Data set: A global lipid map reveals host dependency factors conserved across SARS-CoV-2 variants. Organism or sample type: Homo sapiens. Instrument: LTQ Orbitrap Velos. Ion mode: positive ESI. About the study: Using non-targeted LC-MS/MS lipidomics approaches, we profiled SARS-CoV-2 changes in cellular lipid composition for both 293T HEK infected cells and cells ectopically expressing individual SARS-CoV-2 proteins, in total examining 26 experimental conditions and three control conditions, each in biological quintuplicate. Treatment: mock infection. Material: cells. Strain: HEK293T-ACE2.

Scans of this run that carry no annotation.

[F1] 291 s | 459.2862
441.290 : 999
440.313 : 287
331.226 : 173
359.197 : 169
330.241 : 154
229.073 : 153
230.116 : 135
231.116 : 131
423.271 : 118
358.233 : 97

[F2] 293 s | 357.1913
229.110 : 999
339.156 : 932
301.230 : 115
239.168 : 91
321.171 : 67
265.240 : 66
129.061 : 52
211.209 : 42

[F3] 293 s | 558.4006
541.347 : 999
547.089 : 348
429.254 : 298
201.149 : 267
540.383 : 254
523.339 : 205
235.080 : 199
437.394 : 166
245.218 : 161
289.230 : 145

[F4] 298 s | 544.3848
533.017 : 999
227.218 : 218
535.568 : 80
527.279 : 73

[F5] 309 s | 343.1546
261.016 : 999
315.099 : 807
201.161 : 536
232.812 : 272
212.017 : 270
164.122 : 263
325.162 : 252
170.954 : 244
251.965 : 243
191.063 : 228

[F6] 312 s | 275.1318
173.009 : 999
215.058 : 609
200.779 : 270
243.067 : 255

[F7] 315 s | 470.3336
453.221 : 999
341.121 : 328
201.123 : 145
235.038 : 107
245.138 : 104
102.984 : 90

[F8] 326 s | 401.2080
383.349 : 999
365.380 : 378
313.248 : 208
211.167 : 146
357.247 : 141
299.217 : 101
343.105 : 91
301.265 : 84
341.132 : 64
177.181 : 59

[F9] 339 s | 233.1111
215.162 : 999
173.018 : 625
107.080 : 437
191.067 : 301
151.105 : 243
187.169 : 212
218.025 : 179
149.111 : 144
121.113 : 115
165.158 : 74

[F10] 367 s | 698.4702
681.471 : 999
227.165 : 545
680.842 : 160

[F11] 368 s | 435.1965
303.102 : 999
105.011 : 929
417.244 : 203
301.231 : 135
329.136 : 100
331.083 : 63

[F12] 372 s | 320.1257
320.126 : 999
275.069 : 154
296.866 : 95
282.843 : 48
140.174 : 40
129.931 : 40
137.912 : 39
99.047 : 38
295.949 : 38
175.105 : 37

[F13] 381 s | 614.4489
597.922 : 999
597.202 : 937

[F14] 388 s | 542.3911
525.308 : 999
385.121 : 556
273.144 : 236
235.003 : 223
229.111 : 213
524.680 : 188
279.026 : 56
147.038 : 46
190.959 : 45

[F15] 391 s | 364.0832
346.335 : 999
290.342 : 446
345.274 : 426
272.315 : 426
286.113 : 406
347.288 : 382
282.292 : 256
248.269 : 237
260.097 : 225
105.096 : 175

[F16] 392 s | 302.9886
302.989 : 999
224.116 : 68
257.228 : 22
223.113 : 19
225.119 : 17
167.974 : 7
165.980 : 7

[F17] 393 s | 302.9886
224.049 : 999
257.184 : 569
285.150 : 350
223.070 : 332
225.132 : 185
267.256 : 124
193.135 : 99
179.044 : 63
275.138 : 54
109.065 : 53

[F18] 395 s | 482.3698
465.907 : 999
465.302 : 881
227.220 : 387
464.406 : 157

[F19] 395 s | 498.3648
481.280 : 999
341.173 : 381
229.159 : 161
235.079 : 129
273.146 : 118
102.999 : 60

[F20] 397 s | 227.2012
209.157 : 999
165.027 : 353
183.196 : 145
191.155 : 137
133.128 : 124
99.064 : 85
149.181 : 71
134.984 : 56
139.138 : 45
151.066 : 44

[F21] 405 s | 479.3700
462.375 : 999
461.287 : 898
419.076 : 449
421.366 : 429
443.292 : 349
312.186 : 281
435.312 : 259
479.375 : 249
285.192 : 214
227.171 : 213

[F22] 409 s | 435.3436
373.280 : 999
418.241 : 601
417.384 : 573
289.250 : 335
227.207 : 319
399.307 : 258
253.218 : 246
377.427 : 220
416.513 : 146
297.058 : 132

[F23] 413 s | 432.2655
307.188 : 999
415.214 : 524
414.267 : 142
396.342 : 115
413.212 : 76
333.206 : 65
170.188 : 63
326.191 : 55
372.302 : 47
325.157 : 45

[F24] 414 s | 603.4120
585.415 : 999
484.210 : 476
586.265 : 414
571.371 : 341
545.369 : 271
502.535 : 209
554.266 : 181
584.403 : 157
594.585 : 153
527.384 : 119

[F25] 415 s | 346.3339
219.120 : 999
217.025 : 867
328.165 : 408
254.246 : 368
272.216 : 259
329.168 : 259
135.111 : 113
95.119 : 102
121.019 : 82
286.299 : 62

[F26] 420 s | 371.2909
259.115 : 999
309.318 : 552
353.304 : 442
265.131 : 412
129.008 : 335
146.975 : 271
241.166 : 249
354.272 : 219
335.255 : 192
283.338 : 189

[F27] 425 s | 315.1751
117.051 : 999
297.184 : 258
193.062 : 127

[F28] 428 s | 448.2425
430.190 : 999
431.258 : 956
410.308 : 402
348.771 : 339
325.122 : 193
390.181 : 160
428.926 : 143
439.154 : 122
291.136 : 118
347.336 : 117

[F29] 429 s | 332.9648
167.014 : 999
256.998 : 499
273.251 : 495
315.247 : 290
227.227 : 270
198.141 : 153
301.147 : 135
277.047 : 89
287.270 : 77
235.200 : 75

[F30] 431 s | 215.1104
113.042 : 999

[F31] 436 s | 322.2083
105.070 : 999
106.073 : 935
107.077 : 213
304.208 : 83
201.208 : 45
215.186 : 44
185.913 : 43
182.820 : 42
151.111 : 41

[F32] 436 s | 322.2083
305.148 : 999
199.106 : 760
198.067 : 729
106.050 : 398
105.036 : 343
197.118 : 240
122.020 : 229
304.060 : 185
121.035 : 165
107.125 : 91

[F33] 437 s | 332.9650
273.252 : 999
255.181 : 599
228.126 : 590
191.192 : 453
315.327 : 301
287.282 : 162
245.116 : 153
314.132 : 140
227.206 : 139
212.221 : 138

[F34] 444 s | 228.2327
228.233 : 999
227.201 : 120
228.204 : 105
228.176 : 74
228.108 : 42
228.080 : 36
228.001 : 14
228.273 : 8

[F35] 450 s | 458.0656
289.084 : 999
291.079 : 939
207.005 : 214
209.001 : 209
290.088 : 170
255.096 : 78
154.069 : 47
272.057 : 47
274.052 : 45
292.087 : 44

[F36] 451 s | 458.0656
291.056 : 999
289.039 : 887
290.091 : 172
441.280 : 153
439.363 : 44
440.268 : 41

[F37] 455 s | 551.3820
146.982 : 999
492.309 : 973
346.334 : 492
551.382 : 237
368.316 : 49

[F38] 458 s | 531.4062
184.074 : 999
185.078 : 398
186.078 : 297
104.107 : 45

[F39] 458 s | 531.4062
513.330 : 999
183.984 : 829
184.982 : 398
185.975 : 261
512.368 : 101
511.359 : 44

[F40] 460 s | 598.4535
581.420 : 999
582.115 : 334

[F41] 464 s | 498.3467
480.358 : 999
184.027 : 214
479.490 : 167
185.055 : 106
104.076 : 82
186.046 : 72
480.980 : 48
478.370 : 41

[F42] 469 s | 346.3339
272.310 : 999
254.309 : 546
135.079 : 225
121.145 : 178
271.336 : 139
149.181 : 117
95.016 : 115
328.382 : 107
97.106 : 85
253.267 : 78

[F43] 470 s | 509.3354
346.334 : 999
466.293 : 959
164.009 : 768
120.966 : 525
509.340 : 136
368.316 : 111
145.998 : 57
195.004 : 43

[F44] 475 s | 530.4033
184.074 : 999
104.107 : 449
530.404 : 285
185.077 : 210
105.110 : 95
512.393 : 82

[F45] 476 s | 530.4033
512.432 : 999
184.033 : 294
511.445 : 214
185.022 : 59

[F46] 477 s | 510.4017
256.236 : 999
452.317 : 784
255.233 : 679
163.016 : 191
453.321 : 173
125.000 : 98
181.027 : 95
184.074 : 67
257.239 : 57
133.086 : 41

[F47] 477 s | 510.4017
452.656 : 999
493.383 : 104
256.265 : 68
255.285 : 55
451.535 : 48

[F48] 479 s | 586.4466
283.214 : 999
569.435 : 684
568.579 : 635
528.366 : 299
284.266 : 259
577.387 : 187
229.137 : 177
578.174 : 123
227.159 : 117
482.276 : 112

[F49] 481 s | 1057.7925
184.074 : 999
530.403 : 715
104.107 : 705
529.401 : 685
511.388 : 123
512.392 : 114
185.078 : 100
105.110 : 89

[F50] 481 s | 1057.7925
529.369 : 999
530.349 : 916
633.450 : 208
511.376 : 175
512.326 : 175
632.482 : 166
544.430 : 61
543.336 : 57
551.391 : 44
528.488 : 44

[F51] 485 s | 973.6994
487.359 : 999
469.342 : 208
346.294 : 175
486.359 : 61

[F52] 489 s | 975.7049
488.258 : 999
489.277 : 810
487.295 : 734
470.222 : 184
471.348 : 121
347.238 : 119
469.269 : 117
346.284 : 114
348.218 : 65
486.688 : 57

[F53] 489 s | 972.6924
486.267 : 999
487.244 : 846
468.252 : 170
469.382 : 165
345.290 : 159
346.365 : 116

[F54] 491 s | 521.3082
503.492 : 999
502.589 : 917
512.447 : 628
504.318 : 475
264.250 : 384
463.325 : 242
284.257 : 175
461.297 : 145
490.517 : 125
265.250 : 92

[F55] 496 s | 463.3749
401.192 : 999
261.153 : 188
262.171 : 176
427.347 : 123
445.309 : 107
328.336 : 60
446.366 : 49

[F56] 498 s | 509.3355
466.288 : 999
448.278 : 984
491.296 : 182

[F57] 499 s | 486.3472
345.328 : 999
304.176 : 108
314.333 : 50

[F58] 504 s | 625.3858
511.342 : 999
567.319 : 191
565.391 : 166
607.429 : 156
608.241 : 141
171.111 : 140
564.288 : 90
185.123 : 81
199.179 : 72
589.342 : 64

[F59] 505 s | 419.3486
401.367 : 999
383.399 : 405
400.286 : 326
317.225 : 227
387.325 : 187
275.136 : 184
357.373 : 170
355.375 : 165
243.112 : 130
298.366 : 129

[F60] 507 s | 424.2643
301.201 : 999
301.814 : 543
105.122 : 190
329.183 : 150
131.100 : 52

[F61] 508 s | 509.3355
448.302 : 999
466.296 : 999
491.293 : 197
406.298 : 149
256.210 : 79
405.314 : 56
255.194 : 54

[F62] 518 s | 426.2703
105.070 : 999
106.073 : 601
424.264 : 122
107.077 : 83
331.198 : 77
381.232 : 76
308.791 : 57
266.125 : 53
241.097 : 51
400.108 : 51

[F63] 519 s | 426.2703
303.185 : 999
302.200 : 779
226.112 : 305
227.129 : 189
301.202 : 138
225.125 : 134
105.101 : 107
331.346 : 75
106.135 : 67
330.193 : 44

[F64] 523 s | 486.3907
443.254 : 999
246.169 : 196
176.993 : 184
424.248 : 178
345.324 : 91
341.700 : 71
182.944 : 67
324.343 : 67
425.245 : 66
126.029 : 64

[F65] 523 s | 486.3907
428.291 : 999
443.206 : 568
469.206 : 316
468.202 : 179
425.198 : 88
345.315 : 46

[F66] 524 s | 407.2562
164.990 : 999
126.936 : 763
183.108 : 283
281.171 : 158
390.199 : 157
389.222 : 153
109.071 : 119
392.255 : 102
240.134 : 94
169.004 : 86

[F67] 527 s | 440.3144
422.265 : 999
423.285 : 498
397.290 : 161
339.350 : 130

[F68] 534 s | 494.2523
105.070 : 999
286.126 : 191
390.189 : 161
182.064 : 161

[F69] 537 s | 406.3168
389.198 : 999
255.184 : 633
387.988 : 104
328.179 : 64

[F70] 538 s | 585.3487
568.304 : 999
418.220 : 906
313.209 : 505
371.208 : 425
567.173 : 376
295.151 : 315
329.242 : 266
386.268 : 258
527.223 : 236
525.225 : 235

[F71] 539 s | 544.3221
391.220 : 999
526.257 : 818
283.313 : 253
527.337 : 226
483.975 : 128
536.061 : 120
403.105 : 104
508.310 : 100
485.267 : 95
329.196 : 86

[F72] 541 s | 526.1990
391.207 : 999
184.074 : 924
105.070 : 905
185.077 : 265
186.078 : 174
317.224 : 139
133.085 : 128
246.170 : 112
287.143 : 108
227.202 : 82

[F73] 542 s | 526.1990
391.228 : 999
403.224 : 541
509.276 : 409
184.005 : 392
287.137 : 347
507.416 : 281
508.367 : 280
468.224 : 224
327.199 : 196
185.047 : 140

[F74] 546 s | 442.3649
425.259 : 999
382.135 : 323
401.161 : 297
423.496 : 62
383.118 : 49
99.087 : 41

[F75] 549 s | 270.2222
270.223 : 999
158.154 : 16

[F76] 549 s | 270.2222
252.135 : 999
253.308 : 993
226.112 : 311
200.203 : 193
158.184 : 183
224.225 : 153
166.080 : 138
234.902 : 137
153.121 : 120
216.252 : 93

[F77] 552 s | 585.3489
568.281 : 999
567.531 : 613
311.306 : 538
576.648 : 496
303.199 : 315
527.383 : 277
526.676 : 255
418.499 : 201
386.246 : 159
372.152 : 150

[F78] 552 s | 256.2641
256.264 : 999
194.010 : 19

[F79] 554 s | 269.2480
269.248 : 999
268.207 : 185
269.211 : 43
269.116 : 15
269.191 : 11
268.263 : 10
268.112 : 9
269.300 : 9
269.293 : 7
269.040 : 5

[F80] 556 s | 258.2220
258.222 : 999
258.098 : 262
258.130 : 81
258.174 : 17
257.267 : 17
257.209 : 16
258.050 : 13
258.202 : 13
258.273 : 12
258.262 : 5

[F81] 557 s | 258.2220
241.089 : 999
240.273 : 898
225.986 : 481
216.083 : 301
253.034 : 300
198.084 : 290
59.081 : 277
176.042 : 237
247.943 : 221
174.017 : 213

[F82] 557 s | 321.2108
321.211 : 999
105.070 : 8

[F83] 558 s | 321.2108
303.211 : 999
198.071 : 953
304.125 : 682
197.126 : 665
121.075 : 220
105.989 : 212
229.248 : 87
226.151 : 66
122.128 : 65
275.252 : 62

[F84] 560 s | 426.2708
131.020 : 999
132.007 : 915
105.031 : 391
106.039 : 327
132.999 : 205
200.013 : 186
210.165 : 181
303.121 : 156
209.058 : 153
199.020 : 147

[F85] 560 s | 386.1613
369.175 : 999
260.005 : 128
367.353 : 110
307.270 : 82
263.212 : 75
269.121 : 74

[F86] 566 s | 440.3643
423.274 : 999
422.461 : 614
394.307 : 447
384.318 : 332
395.419 : 294
334.312 : 267
408.374 : 236
340.302 : 214
272.223 : 192
341.413 : 167

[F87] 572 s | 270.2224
270.221 : 999
269.248 : 388
270.250 : 210
270.278 : 57
270.130 : 49
269.211 : 40
270.048 : 16
270.313 : 13
269.302 : 11
269.119 : 5

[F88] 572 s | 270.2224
253.258 : 999
252.274 : 879
228.245 : 331
235.238 : 314
234.207 : 303
212.070 : 289
210.004 : 276
67.076 : 224
211.203 : 191
200.164 : 182

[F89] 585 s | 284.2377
284.239 : 999
284.293 : 640
283.263 : 382
284.268 : 333
283.226 : 119
284.146 : 55
284.209 : 17
284.214 : 15
284.056 : 11
284.327 : 7

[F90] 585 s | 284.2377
267.290 : 999
249.285 : 548
266.273 : 449
248.297 : 115
179.209 : 63
167.134 : 58
136.139 : 57
112.140 : 56
83.028 : 55
192.078 : 54

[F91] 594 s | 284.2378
284.239 : 999
284.295 : 646
283.263 : 108
284.267 : 97
283.226 : 81
284.146 : 41
284.199 : 18
284.179 : 8
284.056 : 8
284.214 : 8

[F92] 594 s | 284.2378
267.244 : 999
249.311 : 680
266.131 : 475
248.292 : 422
247.307 : 212
152.172 : 210
164.155 : 205
192.220 : 140
137.150 : 119
171.156 : 119

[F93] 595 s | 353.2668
353.265 : 999
272.243 : 18
165.129 : 15
233.852 : 15
285.722 : 15
199.886 : 15

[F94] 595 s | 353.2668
335.346 : 999
279.299 : 651
257.266 : 188
334.712 : 187
310.319 : 175
291.309 : 164
307.368 : 145
281.069 : 125
243.265 : 123
209.236 : 111

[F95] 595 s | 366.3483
284.202 : 999
156.826 : 184
264.162 : 174
314.145 : 171
148.920 : 169
228.255 : 168
207.140 : 162
105.886 : 152

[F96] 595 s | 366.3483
284.250 : 999
348.293 : 909
349.332 : 722
331.404 : 269
338.249 : 174
323.116 : 157
256.294 : 152
274.218 : 141
296.308 : 133
157.042 : 132

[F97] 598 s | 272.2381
272.238 : 999
117.997 : 5

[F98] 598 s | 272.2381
211.915 : 999
254.318 : 665
230.289 : 337
255.193 : 261
158.139 : 101
172.166 : 99
174.026 : 80
176.200 : 64
244.194 : 62
237.271 : 59

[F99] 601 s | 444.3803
386.255 : 999
324.277 : 312
426.414 : 281
384.249 : 211
370.231 : 197
409.337 : 194
403.307 : 194
427.301 : 160
277.056 : 146
325.126 : 100

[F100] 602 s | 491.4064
473.283 : 999
433.144 : 429
371.264 : 400
455.288 : 336
475.254 : 297
474.207 : 283
429.145 : 264
290.143 : 246
202.998 : 200
402.236 : 198
